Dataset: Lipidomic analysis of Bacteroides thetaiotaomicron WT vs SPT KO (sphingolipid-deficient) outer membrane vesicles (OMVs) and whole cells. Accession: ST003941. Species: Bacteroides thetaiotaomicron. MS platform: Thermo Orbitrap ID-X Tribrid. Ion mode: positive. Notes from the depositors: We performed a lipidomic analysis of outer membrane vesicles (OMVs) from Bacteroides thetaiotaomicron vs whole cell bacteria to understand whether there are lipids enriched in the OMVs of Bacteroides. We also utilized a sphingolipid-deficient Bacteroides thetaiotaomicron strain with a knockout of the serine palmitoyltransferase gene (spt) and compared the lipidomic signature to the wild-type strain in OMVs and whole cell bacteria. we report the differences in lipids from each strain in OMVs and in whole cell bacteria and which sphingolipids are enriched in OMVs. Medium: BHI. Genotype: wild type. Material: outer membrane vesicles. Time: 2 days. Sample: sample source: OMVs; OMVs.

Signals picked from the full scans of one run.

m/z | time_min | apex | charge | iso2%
260.197 | 0.58 | 3.4e5 | - | -
365.180 | 0.58 | 2.4e5 | - | -
390.667 | 0.58 | 1.9e5 | - | -
379.676 | 0.58 | 1.3e5 | - | -
401.658 | 0.58 | 1.1e5 | 2 | -
368.685 | 0.58 | 6.8e4 | - | -
271.176 | 0.58 | 6.2e4 | - | -
456.209 | 0.58 | 5.3e4 | - | -
375.235 | 0.58 | 5.3e4 | - | -
460.180 | 0.58 | 5.3e4 | - | -
588.275 | 0.58 | 4.9e4 | - | -
758.345 | 0.59 | 2.0e5 | 1 | -
736.363 | 0.59 | 2.0e5 | 1 | -
437.251 | 0.59 | 1.1e5 | - | -
341.182 | 0.59 | 9.8e4 | - | -
448.180 | 0.59 | 9.6e4 | - | -
426.198 | 0.59 | 8.2e4 | - | -
632.265 | 0.59 | 5.4e4 | - | -
499.288 | 0.60 | 2.3e5 | 1 | -
653.362 | 0.60 | 2.2e5 | 1 | -
276.144 | 0.60 | 2.0e5 | - | -
316.137 | 0.60 | 1.8e5 | - | -
644.265 | 0.60 | 1.4e5 | - | -
294.155 | 0.60 | 1.3e5 | - | -
227.103 | 0.60 | 1.2e5 | - | -
285.179 | 0.60 | 1.2e5 | - | -
552.230 | 0.60 | 1.2e5 | - | -
675.344 | 0.60 | 9.4e4 | - | -
551.245 | 0.60 | 6.6e4 | - | -
339.164 | 0.60 | 6.5e4 | - | -
538.286 | 0.60 | 6.2e4 | - | -
310.176 | 0.60 | 6.0e4 | - | -
537.228 | 0.60 | 5.6e4 | - | -
346.137 | 0.60 | 2.9e5 | - | -
240.084 | 0.60 | 2.6e5 | - | -
576.275 | 0.60 | 1.9e5 | - | -
237.121 | 0.60 | 1.8e5 | - | -
582.325 | 0.60 | 1.4e5 | - | -
479.223 | 0.60 | 1.3e5 | - | -
622.282 | 0.60 | 1.2e5 | - | -
329.142 | 0.60 | 1.0e5 | - | -
515.246 | 0.60 | 8.2e4 | - | -
612.346 | 0.60 | 7.8e4 | - | -
359.240 | 0.60 | 7.2e4 | - | -
614.326 | 0.60 | 6.1e4 | - | -
331.234 | 0.60 | 6.0e4 | - | -
373.146 | 0.60 | 5.4e4 | - | -
317.218 | 0.60 | 5.3e4 | - | -
276.171 | 0.61 | 3.2e5 | - | -
324.153 | 0.61 | 3.2e5 | - | -
471.256 | 0.61 | 2.4e5 | - | -
368.193 | 0.61 | 2.3e5 | - | -
269.093 | 0.61 | 1.4e5 | - | -
334.174 | 0.61 | 1.4e5 | - | -
382.195 | 0.61 | 1.2e5 | - | -
293.113 | 0.61 | 1.1e5 | - | -
705.319 | 0.61 | 6.2e4 | - | -
286.176 | 0.62 | 3.4e5 | - | -
247.111 | 0.62 | 3.0e5 | - | -
558.288 | 0.62 | 2.6e5 | - | -
584.304 | 0.62 | 2.5e5 | - | -
510.232 | 0.62 | 2.3e5 | - | -
478.228 | 0.62 | 2.3e5 | - | -
360.213 | 0.62 | 2.3e5 | - | -
568.309 | 0.62 | 2.2e5 | - | -
576.302 | 0.62 | 2.0e5 | 2 | -
379.195 | 0.62 | 2.0e5 | - | -
357.213 | 0.62 | 1.9e5 | - | -
695.339 | 0.62 | 1.9e5 | - | -
518.259 | 0.62 | 1.9e5 | - | -
502.250 | 0.62 | 1.8e5 | - | -
656.325 | 0.62 | 1.8e5 | - | -
580.271 | 0.62 | 1.7e5 | - | -
302.171 | 0.62 | 1.6e5 | - | -
486.256 | 0.62 | 1.6e5 | - | -
604.307 | 0.62 | 1.6e5 | - | -
748.374 | 0.62 | 1.6e5 | - | -
329.182 | 0.62 | 1.5e5 | - | -
456.256 | 0.62 | 1.4e5 | - | -
738.378 | 0.62 | 1.4e5 | - | -
379.208 | 0.62 | 1.4e5 | - | -
458.224 | 0.62 | 1.4e5 | - | -
600.299 | 0.62 | 1.4e5 | - | -
359.229 | 0.62 | 1.3e5 | - | -
458.261 | 0.62 | 1.3e5 | - | -
513.267 | 0.62 | 1.3e5 | - | -
285.135 | 0.62 | 1.3e5 | - | -
385.256 | 0.62 | 1.3e5 | - | -
457.241 | 0.62 | 1.3e5 | - | -
734.351 | 0.62 | 1.2e5 | - | -
328.139 | 0.62 | 1.1e5 | - | -
431.214 | 0.62 | 1.1e5 | - | -
618.286 | 0.62 | 1.1e5 | - | -
575.269 | 0.62 | 1.0e5 | - | -
452.212 | 0.62 | 1.0e5 | - | -
667.341 | 0.62 | 9.7e4 | - | -
530.259 | 0.62 | 9.3e4 | - | -
312.192 | 0.62 | 3.4e5 | - | -
372.187 | 0.62 | 3.3e5 | - | -
322.174 | 0.62 | 3.3e5 | - | -
462.233 | 0.62 | 3.2e5 | - | -
338.169 | 0.62 | 3.2e5 | - | -
634.283 | 0.62 | 3.2e5 | - | -
721.392 | 0.62 | 3.1e5 | - | -
444.245 | 0.62 | 3.1e5 | - | -
328.223 | 0.62 | 3.1e5 | - | -
440.214 | 0.62 | 3.0e5 | - | -
646.318 | 0.62 | 3.0e5 | - | -
632.302 | 0.62 | 2.9e5 | - | -
923.421 | 0.62 | 2.9e5 | - | -
462.215 | 0.62 | 2.9e5 | - | -
509.221 | 0.62 | 2.8e5 | - | -
378.203 | 0.62 | 2.8e5 | - | -
634.318 | 0.62 | 2.8e5 | - | -
366.214 | 0.62 | 2.7e5 | - | -
343.198 | 0.62 | 2.7e5 | - | -
450.232 | 0.62 | 2.7e5 | - | -
466.227 | 0.62 | 2.7e5 | - | -
523.249 | 0.62 | 2.7e5 | - | -
501.267 | 0.62 | 2.6e5 | - | -
636.344 | 0.62 | 2.5e5 | - | -
233.150 | 0.62 | 2.5e5 | - | -
263.139 | 0.62 | 2.5e5 | - | -
262.165 | 0.62 | 2.5e5 | - | -
624.335 | 0.62 | 2.4e5 | - | -
454.266 | 0.62 | 2.4e5 | - | -
667.377 | 0.62 | 2.4e5 | - | -
616.294 | 0.62 | 2.4e5 | - | -
421.168 | 0.62 | 2.4e5 | - | -
979.486 | 0.62 | 2.3e5 | - | -
475.235 | 0.62 | 2.2e5 | - | -
242.186 | 0.62 | 2.2e5 | - | -
744.353 | 0.62 | 2.2e5 | - | -
485.272 | 0.62 | 2.1e5 | - | -
565.260 | 0.62 | 2.1e5 | - | -
454.230 | 0.62 | 2.1e5 | - | -
344.228 | 0.62 | 2.1e5 | - | -
573.289 | 0.62 | 2.1e5 | - | -
539.319 | 0.62 | 2.1e5 | - | -
508.251 | 0.62 | 2.1e5 | - | -
566.294 | 0.62 | 2.1e5 | - | -
414.200 | 0.62 | 2.0e5 | - | -
518.281 | 0.62 | 2.0e5 | - | -
558.237 | 0.62 | 1.9e5 | - | -
606.287 | 0.62 | 1.9e5 | - | -
575.316 | 0.62 | 1.9e5 | - | -
446.260 | 0.62 | 1.9e5 | - | -
459.726 | 0.62 | 1.9e5 | - | -
255.132 | 0.62 | 1.8e5 | - | -
241.116 | 0.62 | 1.8e5 | - | -
465.195 | 0.62 | 1.8e5 | - | -
525.288 | 0.62 | 1.8e5 | - | -
684.346 | 0.62 | 1.8e5 | - | -
717.318 | 0.62 | 1.8e5 | - | -
427.230 | 0.62 | 1.8e5 | 2 | -
856.457 | 0.62 | 1.7e5 | - | -
553.287 | 0.62 | 1.7e5 | 2 | -
760.360 | 0.62 | 1.7e5 | - | -
462.196 | 0.62 | 1.6e5 | - | -
458.207 | 0.62 | 1.6e5 | - | -
585.288 | 0.62 | 1.6e5 | - | -
377.142 | 0.62 | 1.6e5 | - | -
449.214 | 0.62 | 1.6e5 | - | -
648.297 | 0.62 | 1.6e5 | - | -
592.272 | 0.62 | 1.5e5 | - | -
310.129 | 0.62 | 1.5e5 | - | -
578.291 | 0.62 | 1.5e5 | - | -
236.128 | 0.62 | 1.4e5 | - | -
363.201 | 0.62 | 1.4e5 | - | -
430.229 | 0.62 | 1.4e5 | - | -
474.255 | 0.62 | 1.4e5 | - | -
626.314 | 0.62 | 1.4e5 | - | -
268.127 | 0.62 | 1.3e5 | - | -
245.095 | 0.62 | 1.3e5 | - | -
441.235 | 0.62 | 1.3e5 | - | -
418.219 | 0.62 | 1.3e5 | - | -
426.235 | 0.62 | 1.3e5 | - | -
262.201 | 0.62 | 1.3e5 | - | -
330.166 | 0.62 | 1.3e5 | - | -
369.213 | 0.62 | 1.3e5 | - | -
490.228 | 0.62 | 1.2e5 | - | -
486.267 | 0.62 | 1.2e5 | - | -
464.213 | 0.62 | 1.2e5 | - | -
547.285 | 0.62 | 1.2e5 | - | -
242.100 | 0.62 | 1.2e5 | - | -
352.148 | 0.62 | 1.1e5 | - | -
596.304 | 0.62 | 1.1e5 | - | -
316.187 | 0.62 | 1.1e5 | - | -
333.116 | 0.62 | 1.0e5 | - | -
669.321 | 0.62 | 1.0e5 | - | -
468.245 | 0.62 | 1.0e5 | - | -
539.282 | 0.62 | 9.2e4 | - | -
330.202 | 0.62 | 9.2e4 | - | -
387.235 | 0.62 | 9.1e4 | - | -
689.323 | 0.62 | 8.4e4 | - | -
471.220 | 0.62 | 8.1e4 | - | -
357.177 | 0.62 | 7.8e4 | - | -
539.294 | 0.62 | 7.5e4 | - | -
262.098 | 0.63 | 3.4e5 | - | -
283.105 | 0.63 | 2.5e5 | - | -
